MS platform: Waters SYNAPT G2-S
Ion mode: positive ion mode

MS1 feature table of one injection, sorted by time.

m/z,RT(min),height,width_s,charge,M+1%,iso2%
234.042,1.37,1.3e3,20,-,-,-
152.058,1.37,1.2e3,16,-,-,-
162.114,1.37,1.1e3,44,-,-,-
153.912,1.37,4.7e2,28,-,-,-
261.098,1.45,2.2e3,15,-,-,-
189.043,1.45,1.3e3,15,-,-,-
185.093,1.45,1.2e3,12,-,-,-
234.086,1.45,1.0e3,15,-,-,-
164.930,1.45,5.2e2,20,-,-,-
263.136,1.45,5.2e2,28,-,-,-
144.992,1.45,5.1e2,36,-,-,-
193.046,1.45,4.7e2,23,-,-,-
130.967,1.45,4.1e2,25,-,-,-
177.958,1.45,3.9e2,28,-,-,-
167.044,1.51,1.7e3,12,-,-,-
186.056,1.51,1.5e3,16,-,-,-
167.032,1.51,8.6e2,56,-,-,-
136.049,1.51,6.8e2,23,-,-,-
190.050,1.51,5.5e2,23,-,-,-
141.959,1.51,5.3e2,36,-,-,-
359.037,1.51,4.4e2,23,-,-,-
242.011,1.51,3.4e2,20,-,-,-
195.912,1.56,1.6e3,36,-,-,-
151.923,1.56,8.0e2,31,-,-,-
190.933,1.56,6.7e2,31,-,-,-
110.010,1.56,5.1e2,28,-,-,-
151.086,1.56,3.8e2,33,-,-,-
289.089,1.64,1.8e3,15,-,-,-
212.103,1.64,1.4e3,15,-,-,-
113.964,1.64,1.4e3,51,-,-,-
322.039,1.64,1.4e3,12,-,-,-
149.045,1.70,2.2e3,17,-,-,-
209.092,1.70,2.0e3,21,-,-,-
413.267,1.70,9.0e2,23,1,32,-
114.056,1.78,1.6e3,17,-,-,-
139.004,1.78,1.1e3,12,-,-,-
226.119,1.84,1.9e3,25,-,-,-
241.069,1.84,1.7e3,20,-,-,-
129.055,1.84,1.7e3,20,-,-,-
415.120,1.84,1.7e3,62,-,-,-
